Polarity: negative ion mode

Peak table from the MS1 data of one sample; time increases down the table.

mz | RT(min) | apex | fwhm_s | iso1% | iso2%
429.789 | 6.07 | 2.9e1 | 23 | - | -
445.670 | 6.07 | 1.7e1 | 11 | - | -
163.886 | 6.07 | 1.6e1 | 10 | - | -
101.962 | 6.07 | 1.6e1 | 21 | - | -
453.665 | 6.07 | 1.4e1 | 11 | - | -
340.847 | 6.09 | 2.8e1 | 26 | - | -
166.885 | 6.09 | 2.0e1 | 28 | - | -
416.747 | 6.09 | 1.4e1 | 8 | - | -
556.631 | 6.09 | 1.3e1 | 17 | - | -
529.681 | 6.11 | 2.9e1 | 8 | - | -
245.849 | 6.11 | 1.2e1 | 20 | - | -
180.931 | 6.11 | 1.1e1 | 22 | - | -
158.934 | 6.11 | 1.0e1 | 7 | - | -
238.857 | 6.12 | 2.2e1 | 9 | - | -
188.880 | 6.12 | 2.2e1 | 14 | - | -
447.675 | 6.12 | 1.5e1 | 8 | - | -
538.693 | 6.14 | 1.7e1 | 11 | - | -
204.881 | 6.14 | 1.7e1 | 14 | - | -
435.651 | 6.14 | 1.4e1 | 8 | - | -
229.812 | 6.14 | 1.0e1 | 7 | - | -
299.773 | 6.16 | 2.7e1 | 6 | - | -
216.818 | 6.16 | 1.9e1 | 18 | - | -
513.597 | 6.16 | 9.2e0 | 12 | - | -
220.820 | 6.17 | 2.9e1 | 36 | - | -
145.893 | 6.17 | 2.5e1 | 35 | - | -
258.816 | 6.17 | 2.0e1 | 12 | - | -
166.880 | 6.19 | 1.8e1 | 9 | - | -
636.545 | 6.19 | 1.6e1 | 16 | - | -
604.620 | 6.19 | 1.2e1 | 8 | - | -
705.495 | 6.21 | 8.1e0 | 11 | - | -
361.715 | 6.22 | 2.7e1 | 8 | - | -
449.656 | 6.22 | 1.5e1 | 6 | - | -
509.596 | 6.22 | 1.2e1 | 12 | - | -
426.674 | 6.22 | 7.1e0 | 9 | - | -
102.934 | 6.24 | 2.6e1 | 20 | - | -
184.879 | 6.24 | 1.5e1 | 11 | - | -
595.571 | 6.24 | 1.2e1 | 11 | - | -
648.610 | 6.24 | 1.2e1 | 7 | - | -
214.822 | 6.26 | 1.3e1 | 4 | - | -
533.694 | 6.28 | 2.4e1 | 9 | - | -
142.887 | 6.28 | 2.0e1 | 9 | - | -
187.884 | 6.28 | 1.9e1 | 10 | - | -
359.703 | 6.28 | 1.7e1 | 9 | - | -
316.860 | 6.28 | 1.7e1 | 7 | - | -
566.690 | 6.28 | 1.4e1 | 11 | - | -
453.657 | 6.28 | 9.8e0 | 6 | - | -
444.672 | 6.29 | 2.3e1 | 15 | - | -
247.931 | 6.31 | 2.0e1 | 8 | - | -
647.600 | 6.31 | 9.1e0 | 9 | - | -
531.711 | 6.34 | 1.3e1 | 12 | - | -
319.749 | 6.34 | 1.3e1 | 6 | - | -
313.773 | 6.34 | 1.0e1 | 10 | - | -
217.821 | 6.36 | 2.3e1 | 11 | - | -
523.667 | 6.36 | 1.2e1 | 8 | - | -
675.559 | 6.36 | 1.0e1 | 8 | - | -
183.008 | 6.36 | 9.1e0 | 11 | - | -
247.806 | 6.36 | 8.1e0 | 8 | - | -
219.827 | 6.38 | 2.5e1 | 8 | - | -
218.825 | 6.39 | 2.4e1 | 21 | - | -
222.819 | 6.39 | 1.8e1 | 11 | - | -
187.880 | 6.39 | 1.7e1 | 6 | - | -
449.679 | 6.39 | 1.6e1 | 8 | - | -
200.887 | 6.39 | 1.5e1 | 24 | - | -
377.697 | 6.39 | 1.1e1 | 8 | - | -
202.884 | 6.41 | 2.9e1 | 6 | - | -
418.766 | 6.41 | 2.6e1 | 13 | - | -
448.732 | 6.41 | 1.6e1 | 9 | - | -
188.876 | 6.41 | 1.6e1 | 13 | - | -
592.615 | 6.41 | 9.1e0 | 9 | - | -
324.737 | 6.43 | 2.1e1 | 16 | - | -
443.674 | 6.43 | 2.0e1 | 11 | - | -
260.814 | 6.43 | 1.7e1 | 19 | - | -
192.882 | 6.43 | 1.5e1 | 16 | - | -
466.667 | 6.43 | 8.2e0 | 6 | - | -
365.708 | 6.45 | 2.7e1 | 8 | - | -
342.848 | 6.45 | 1.6e1 | 7 | - | -
239.861 | 6.45 | 1.3e1 | 13 | - | -
593.579 | 6.45 | 1.1e1 | 9 | - | -
180.936 | 6.45 | 1.0e1 | 5 | - | -
174.858 | 6.48 | 1.9e1 | 4 | - | -
115.916 | 6.48 | 1.6e1 | 67 | - | -
297.792 | 6.48 | 1.4e1 | 5 | - | -
620.633 | 6.48 | 1.2e1 | 11 | - | -
674.574 | 6.48 | 1.1e1 | 8 | - | -
233.810 | 6.48 | 9.2e0 | 9 | - | -
242.857 | 6.50 | 2.6e1 | 12 | - | -
362.704 | 6.50 | 2.5e1 | 10 | - | -
163.884 | 6.50 | 1.6e1 | 10 | - | -
237.865 | 6.50 | 1.4e1 | 13 | - | -
413.732 | 6.50 | 1.3e1 | 9 | - | -
572.674 | 6.51 | 8.1e0 | 6 | - | -
448.656 | 6.53 | 1.9e1 | 11 | - | -
217.821 | 6.55 | 2.0e1 | 10 | - | -
401.792 | 6.55 | 1.7e1 | 10 | - | -
390.783 | 6.55 | 1.6e1 | 14 | - | -
400.705 | 6.55 | 1.2e1 | 8 | - | -
102.962 | 6.55 | 1.1e1 | 8 | - | -
418.778 | 6.56 | 2.5e1 | 10 | - | -
342.840 | 6.56 | 2.4e1 | 15 | - | -
442.664 | 6.56 | 2.1e1 | 6 | - | -
214.819 | 6.56 | 1.7e1 | 9 | - | -
420.776 | 6.56 | 1.6e1 | 9 | - | -
204.878 | 6.56 | 1.6e1 | 10 | - | -
234.863 | 6.56 | 1.4e1 | 22 | - | -
379.693 | 6.56 | 1.3e1 | 8 | - | -
447.782 | 6.56 | 1.2e1 | 14 | - | -
256.819 | 6.58 | 2.2e1 | 7 | - | -
602.634 | 6.58 | 1.1e1 | 8 | - | -
102.929 | 6.60 | 2.2e1 | 21 | - | -
174.858 | 6.60 | 1.4e1 | 6 | - | -
187.884 | 6.62 | 1.4e1 | 19 | - | -
180.933 | 6.62 | 1.4e1 | 8 | - | -
559.623 | 6.62 | 1.2e1 | 13 | - | -
299.778 | 6.63 | 2.9e1 | 16 | - | -
264.817 | 6.63 | 1.4e1 | 9 | - | -
136.887 | 6.63 | 1.2e1 | 7 | - | -
358.710 | 6.65 | 2.2e1 | 7 | - | -
101.963 | 6.65 | 1.9e1 | 38 | - | -
451.649 | 6.65 | 1.6e1 | 8 | - | -
246.844 | 6.67 | 2.9e1 | 15 | - | -
190.881 | 6.67 | 2.9e1 | 21 | - | -
360.713 | 6.67 | 2.4e1 | 7 | - | -
496.709 | 6.67 | 2.1e1 | 14 | - | -
563.638 | 6.67 | 1.3e1 | 14 | - | -
145.891 | 6.68 | 2.2e1 | 22 | - | -
102.957 | 6.68 | 1.8e1 | 6 | - | -
488.758 | 6.68 | 1.6e1 | 9 | - | -
418.767 | 6.70 | 2.5e1 | 8 | - | -
538.694 | 6.70 | 1.5e1 | 9 | - | -
123.964 | 6.70 | 7.1e0 | 10 | - | -
238.857 | 6.72 | 2.2e1 | 6 | - | -
246.928 | 6.73 | 2.3e1 | 35 | - | -
454.657 | 6.73 | 1.3e1 | 6 | - | -
402.700 | 6.73 | 8.1e0 | 5 | - | -
202.886 | 6.75 | 2.9e1 | 9 | - | -
342.842 | 6.75 | 2.8e1 | 9 | - | -
407.701 | 6.75 | 1.1e1 | 8 | - | -
216.812 | 6.77 | 1.4e1 | 9 | - | -
224.820 | 6.77 | 1.2e1 | 13 | - | -
635.553 | 6.77 | 8.1e0 | 9 | - | -
100.927 | 6.79 | 1.7e1 | 22 | - | -
101.962 | 6.79 | 1.5e1 | 11 | - | -
295.744 | 6.79 | 7.1e0 | 8 | - | -
184.883 | 6.80 | 1.8e1 | 13 | - | -
628.640 | 6.80 | 1.3e1 | 11 | - | -
637.579 | 6.80 | 9.1e0 | 14 | - | -
243.855 | 6.82 | 2.1e1 | 9 | - | -
356.716 | 6.82 | 1.5e1 | 8 | - | -
523.670 | 6.84 | 1.7e1 | 12 | - | -
296.776 | 6.87 | 2.5e1 | 13 | - | -
163.885 | 6.87 | 2.0e1 | 14 | - | -
309.769 | 6.87 | 1.9e1 | 5 | - | -
370.710 | 6.87 | 1.3e1 | 10 | - | -
738.550 | 6.87 | 8.1e0 | 9 | - | -
401.795 | 6.89 | 2.0e1 | 13 | - | -
244.852 | 6.90 | 2.2e1 | 17 | - | -
217.818 | 6.90 | 1.9e1 | 9 | - | -
142.891 | 6.94 | 2.4e1 | 86 | - | -
564.677 | 6.94 | 2.2e1 | 4 | - | -
204.884 | 6.94 | 1.7e1 | 9 | - | -
247.928 | 6.94 | 1.3e1 | 6 | - | -
396.814 | 6.94 | 9.1e0 | 7 | - | -
340.840 | 6.96 | 2.9e1 | 11 | - | -
342.845 | 6.96 | 1.9e1 | 4 | - | -
527.671 | 6.96 | 1.4e1 | 7 | - | -
238.863 | 6.97 | 2.5e1 | 11 | - | -
320.743 | 6.97 | 2.2e1 | 13 | - | -
247.935 | 6.97 | 1.5e1 | 13 | - | -
568.695 | 6.97 | 1.2e1 | 5 | - | -
297.791 | 6.97 | 1.2e1 | 10 | - | -
243.852 | 6.99 | 2.5e1 | 19 | - | -
407.690 | 6.99 | 1.0e1 | 7 | - | -
326.823 | 6.99 | 9.1e0 | 8 | - | -
605.640 | 6.99 | 9.1e0 | 7 | - | -
390.790 | 7.01 | 2.0e1 | 10 | - | -
174.856 | 7.01 | 1.2e1 | 11 | - | -
526.658 | 7.02 | 1.4e1 | 8 | - | -
359.705 | 7.04 | 3.0e1 | 8 | - | -
322.742 | 7.04 | 2.0e1 | 29 | - | -
525.680 | 7.04 | 1.6e1 | 10 | - | -
480.720 | 7.04 | 1.4e1 | 10 | - | -
461.746 | 7.04 | 1.1e1 | 6 | - | -
102.928 | 7.06 | 2.2e1 | 19 | - | -
318.751 | 7.06 | 1.8e1 | 9 | - | -
490.767 | 7.06 | 1.6e1 | 5 | - | -
681.598 | 7.06 | 1.5e1 | 14 | - | -
410.731 | 7.06 | 1.4e1 | 6 | - | -
100.930 | 7.06 | 1.3e1 | 8 | - | -
186.883 | 7.06 | 1.2e1 | 11 | - | -
488.691 | 7.06 | 1.0e1 | 9 | - | -
250.931 | 7.07 | 2.7e1 | 24 | - | -
148.898 | 7.07 | 2.7e1 | 16 | - | -
192.882 | 7.07 | 1.7e1 | 12 | - | -
566.687 | 7.07 | 1.4e1 | 6 | - | -
430.787 | 7.09 | 1.8e1 | 10 | - | -
402.713 | 7.09 | 1.4e1 | 7 | - | -
248.850 | 7.09 | 1.2e1 | 12 | - | -
115.913 | 7.09 | 1.2e1 | 8 | - | -
296.786 | 7.11 | 2.7e1 | 14 | - | -
416.756 | 7.13 | 2.6e1 | 9 | - | -
246.849 | 7.13 | 2.4e1 | 9 | - | -
449.674 | 7.13 | 1.6e1 | 16 | - | -
309.777 | 7.14 | 2.6e1 | 9 | - | -
145.893 | 7.14 | 2.5e1 | 8 | - | -
366.709 | 7.14 | 2.3e1 | 13 | - | -
187.879 | 7.14 | 1.8e1 | 8 | - | -
102.962 | 7.14 | 1.8e1 | 33 | - | -
450.745 | 7.14 | 1.2e1 | 11 | - | -
364.722 | 7.16 | 2.8e1 | 9 | - | -
102.932 | 7.16 | 2.8e1 | 48 | - | -
217.817 | 7.16 | 1.9e1 | 8 | - | -
651.628 | 7.16 | 1.2e1 | 8 | - | -
242.807 | 7.16 | 6.8e0 | 7 | - | -
418.777 | 7.18 | 2.7e1 | 35 | - | -
238.857 | 7.18 | 2.3e1 | 11 | - | -
450.665 | 7.18 | 1.6e1 | 11 | - | -
216.821 | 7.19 | 2.2e1 | 16 | - | -
324.740 | 7.19 | 1.9e1 | 9 | - | -
495.636 | 7.19 | 1.1e1 | 8 | - | -
218.820 | 7.21 | 2.2e1 | 7 | - | -
368.722 | 7.21 | 1.6e1 | 6 | - | -
560.615 | 7.21 | 1.2e1 | 14 | - | -
454.662 | 7.21 | 1.1e1 | 11 | - | -
340.849 | 7.23 | 2.7e1 | 7 | - | -
358.707 | 7.23 | 1.8e1 | 12 | - | -
317.766 | 7.23 | 1.6e1 | 8 | - | -
314.750 | 7.23 | 1.1e1 | 11 | - | -
346.817 | 7.23 | 1.1e1 | 12 | - | -
166.890 | 7.24 | 2.2e1 | 8 | - | -
531.699 | 7.24 | 2.0e1 | 10 | - | -
236.820 | 7.24 | 1.7e1 | 8 | - | -
336.777 | 7.24 | 1.4e1 | 8 | - | -
104.927 | 7.24 | 1.3e1 | 9 | - | -
180.935 | 7.24 | 9.1e0 | 13 | - | -
401.784 | 7.26 | 2.0e1 | 7 | - | -
342.846 | 7.26 | 2.0e1 | 12 | - | -
316.858 | 7.26 | 1.4e1 | 14 | - | -
271.853 | 7.26 | 9.1e0 | 14 | - | -
398.801 | 7.26 | 8.1e0 | 7 | - | -
214.821 | 7.28 | 1.7e1 | 18 | - | -
145.891 | 7.30 | 1.9e1 | 11 | - | -
416.741 | 7.30 | 1.5e1 | 6 | - | -
644.612 | 7.30 | 1.5e1 | 10 | - | -
507.602 | 7.30 | 1.3e1 | 8 | - | -
256.821 | 7.31 | 2.3e1 | 11 | - | -
140.891 | 7.35 | 2.8e1 | 10 | - | -
246.845 | 7.35 | 2.4e1 | 8 | - | -
496.716 | 7.35 | 2.2e1 | 10 | - | -
420.767 | 7.35 | 1.4e1 | 7 | - | -
653.636 | 7.35 | 8.7e0 | 14 | - | -
429.786 | 7.36 | 2.8e1 | 9 | - | -
163.885 | 7.36 | 2.3e1 | 20 | - | -
238.860 | 7.36 | 2.2e1 | 9 | - | -
299.778 | 7.36 | 2.0e1 | 15 | - | -
219.817 | 7.36 | 1.3e1 | 6 | - | -
208.863 | 7.36 | 1.1e1 | 7 | - | -
360.708 | 7.38 | 2.3e1 | 9 | - | -
200.886 | 7.38 | 2.2e1 | 12 | - | -
184.886 | 7.38 | 1.8e1 | 17 | - | -
414.742 | 7.38 | 1.7e1 | 10 | - | -
400.691 | 7.38 | 1.1e1 | 5 | - | -
484.701 | 7.40 | 2.7e1 | 8 | - | -
148.898 | 7.41 | 2.4e1 | 14 | - | -
553.597 | 7.41 | 1.4e1 | 7 | - | -
186.881 | 7.41 | 1.2e1 | 24 | - | -
190.882 | 7.43 | 2.8e1 | 64 | - | -
140.895 | 7.43 | 2.7e1 | 30 | - | -
218.823 | 7.43 | 2.6e1 | 17 | - | -
142.888 | 7.43 | 2.3e1 | 5 | - | -
214.823 | 7.43 | 1.4e1 | 15 | - | -
446.681 | 7.45 | 2.4e1 | 9 | - | -
200.889 | 7.45 | 1.9e1 | 6 | - | -
174.855 | 7.45 | 1.5e1 | 7 | - | -
318.741 | 7.45 | 1.4e1 | 8 | - | -
510.590 | 7.45 | 1.2e1 | 4 | - | -
271.851 | 7.47 | 1.1e1 | 10 | - | -
631.580 | 7.48 | 1.2e1 | 6 | - | -
651.629 | 7.48 | 1.1e1 | 9 | - | -
175.862 | 7.48 | 1.0e1 | 7 | - | -
363.719 | 7.50 | 2.0e1 | 6 | - | -
450.661 | 7.50 | 1.8e1 | 9 | - | -
406.702 | 7.50 | 1.4e1 | 17 | - | -
244.853 | 7.52 | 2.4e1 | 16 | - | -
136.885 | 7.52 | 1.1e1 | 4 | - | -
559.624 | 7.52 | 1.0e1 | 10 | - | -
200.882 | 7.53 | 2.0e1 | 6 | - | -
189.876 | 7.53 | 1.7e1 | 8 | - | -
176.850 | 7.53 | 1.6e1 | 13 | - | -
174.888 | 7.53 | 1.6e1 | 26 | - | -
166.883 | 7.55 | 2.0e1 | 16 | - | -
259.817 | 7.55 | 2.0e1 | 15 | - | -
358.717 | 7.55 | 1.9e1 | 7 | - | -
324.743 | 7.55 | 1.6e1 | 14 | - | -
585.565 | 7.55 | 1.3e1 | 8 | - | -
142.891 | 7.57 | 2.5e1 | 32 | - | -
218.818 | 7.57 | 2.4e1 | 16 | - | -
250.933 | 7.58 | 2.8e1 | 22 | - | -
342.837 | 7.58 | 2.6e1 | 8 | - | -
496.724 | 7.58 | 1.8e1 | 8 | - | -
356.709 | 7.58 | 1.4e1 | 9 | - | -
503.709 | 7.58 | 1.3e1 | 11 | - | -
510.604 | 7.58 | 1.0e1 | 11 | - | -
309.775 | 7.60 | 2.2e1 | 10 | - | -
216.816 | 7.60 | 1.5e1 | 16 | - | -
180.937 | 7.60 | 1.3e1 | 5 | - | -
323.734 | 7.60 | 8.3e0 | 7 | - | -
320.748 | 7.62 | 2.6e1 | 13 | - | -
222.818 | 7.62 | 1.9e1 | 34 | - | -
163.881 | 7.62 | 1.7e1 | 15 | - | -
728.495 | 7.62 | 6.1e0 | 8 | - | -
368.722 | 7.64 | 2.6e1 | 7 | - | -
312.776 | 7.64 | 2.2e1 | 17 | - | -
418.774 | 7.64 | 2.2e1 | 6 | - | -
246.927 | 7.65 | 2.1e1 | 20 | - | -
452.675 | 7.67 | 1.5e1 | 9 | - | -
184.880 | 7.69 | 2.3e1 | 24 | - | -
359.705 | 7.69 | 2.0e1 | 6 | - | -
180.932 | 7.69 | 1.3e1 | 9 | - | -
372.697 | 7.69 | 1.1e1 | 9 | - | -
366.709 | 7.70 | 1.9e1 | 8 | - | -
439.656 | 7.70 | 1.7e1 | 10 | - | -
450.651 | 7.70 | 1.5e1 | 13 | - | -
220.818 | 7.72 | 2.5e1 | 6 | - | -
216.823 | 7.72 | 1.8e1 | 20 | - | -
174.858 | 7.72 | 1.7e1 | 16 | - | -
429.787 | 7.74 | 2.6e1 | 16 | - | -
217.821 | 7.74 | 1.9e1 | 49 | - | -
402.698 | 7.74 | 1.8e1 | 9 | - | -
404.696 | 7.75 | 1.6e1 | 13 | - | -
261.813 | 7.75 | 1.5e1 | 8 | - | -
420.766 | 7.75 | 1.4e1 | 8 | - | -
669.534 | 7.75 | 1.0e1 | 8 | - | -
594.565 | 7.77 | 1.3e1 | 6 | - | -
626.634 | 7.77 | 9.1e0 | 8 | - | -
200.886 | 7.79 | 2.5e1 | 18 | - | -
188.879 | 7.79 | 1.9e1 | 19 | - | -
568.694 | 7.79 | 1.2e1 | 9 | - | -
644.635 | 7.79 | 1.0e1 | 9 | - | -
712.490 | 7.79 | 7.1e0 | 7 | - | -
298.781 | 7.81 | 2.4e1 | 12 | - | -
592.589 | 7.81 | 2.0e1 | 9 | - | -
236.862 | 7.81 | 1.6e1 | 15 | - | -
206.873 | 7.81 | 1.2e1 | 11 | - | -
340.840 | 7.82 | 2.6e1 | 11 | - | -
762.498 | 7.82 | 8.1e0 | 8 | - | -
256.821 | 7.84 | 2.5e1 | 9 | - | -
367.722 | 7.84 | 1.8e1 | 13 | - | -
723.478 | 7.84 | 8.1e0 | 8 | - | -
262.812 | 7.86 | 2.8e1 | 23 | - | -
163.886 | 7.86 | 1.9e1 | 12 | - | -
299.775 | 7.87 | 2.4e1 | 7 | - | -
605.609 | 7.87 | 1.1e1 | 10 | - | -
190.879 | 7.89 | 2.9e1 | 6 | - | -
344.843 | 7.89 | 2.6e1 | 7 | - | -
324.745 | 7.89 | 1.8e1 | 8 | - | -
413.735 | 7.89 | 1.1e1 | 11 | - | -
246.845 | 7.91 | 2.6e1 | 10 | - | -
102.928 | 7.91 | 2.3e1 | 36 | - | -
102.933 | 7.92 | 2.6e1 | 18 | - | -
174.857 | 7.92 | 2.2e1 | 15 | - | -
200.882 | 7.92 | 2.2e1 | 10 | - | -
187.881 | 7.92 | 2.0e1 | 31 | - | -
192.883 | 7.92 | 1.8e1 | 16 | - | -
503.717 | 7.92 | 1.7e1 | 6 | - | -
312.772 | 7.94 | 2.2e1 | 7 | - | -
101.963 | 7.94 | 1.8e1 | 74 | - | -
189.877 | 7.94 | 1.6e1 | 20 | - | -
244.851 | 7.96 | 2.5e1 | 6 | - | -
322.749 | 7.96 | 2.2e1 | 8 | - | -
187.877 | 7.96 | 2.0e1 | 12 | - | -
450.658 | 7.96 | 1.6e1 | 14 | - | -
410.727 | 7.96 | 1.5e1 | 9 | - | -
525.660 | 7.96 | 1.3e1 | 9 | - | -
366.720 | 7.98 | 2.9e1 | 8 | - | -
299.780 | 7.98 | 2.9e1 | 49 | - | -
361.708 | 7.98 | 2.2e1 | 6 | - | -
365.703 | 7.98 | 1.7e1 | 17 | - | -
236.860 | 7.98 | 1.5e1 | 10 | - | -
247.928 | 7.99 | 1.2e1 | 19 | - | -
364.720 | 8.01 | 3.0e1 | 7 | - | -
429.790 | 8.03 | 2.8e1 | 14 | - | -
244.846 | 8.03 | 2.6e1 | 8 | - | -
238.858 | 8.03 | 2.4e1 | 44 | - | -
418.777 | 8.03 | 2.3e1 | 17 | - | -
260.810 | 8.03 | 1.6e1 | 7 | - | -
250.935 | 8.04 | 2.4e1 | 9 | - | -
455.684 | 8.04 | 1.4e1 | 9 | - | -
488.776 | 8.04 | 1.3e1 | 6 | - | -
409.703 | 8.04 | 8.1e0 | 9 | - | -
218.820 | 8.06 | 2.5e1 | 7 | - | -
271.854 | 8.06 | 1.6e1 | 12 | - | -
488.668 | 8.06 | 1.5e1 | 7 | - | -
495.680 | 8.06 | 1.2e1 | 6 | - | -
396.811 | 8.06 | 8.1e0 | 11 | - | -
320.747 | 8.08 | 2.9e1 | 6 | - | -
312.768 | 8.08 | 2.4e1 | 6 | - | -
414.737 | 8.08 | 1.7e1 | 10 | - | -
245.852 | 8.08 | 1.2e1 | 9 | - | -
216.820 | 8.09 | 1.7e1 | 8 | - | -
204.877 | 8.11 | 1.6e1 | 7 | - | -
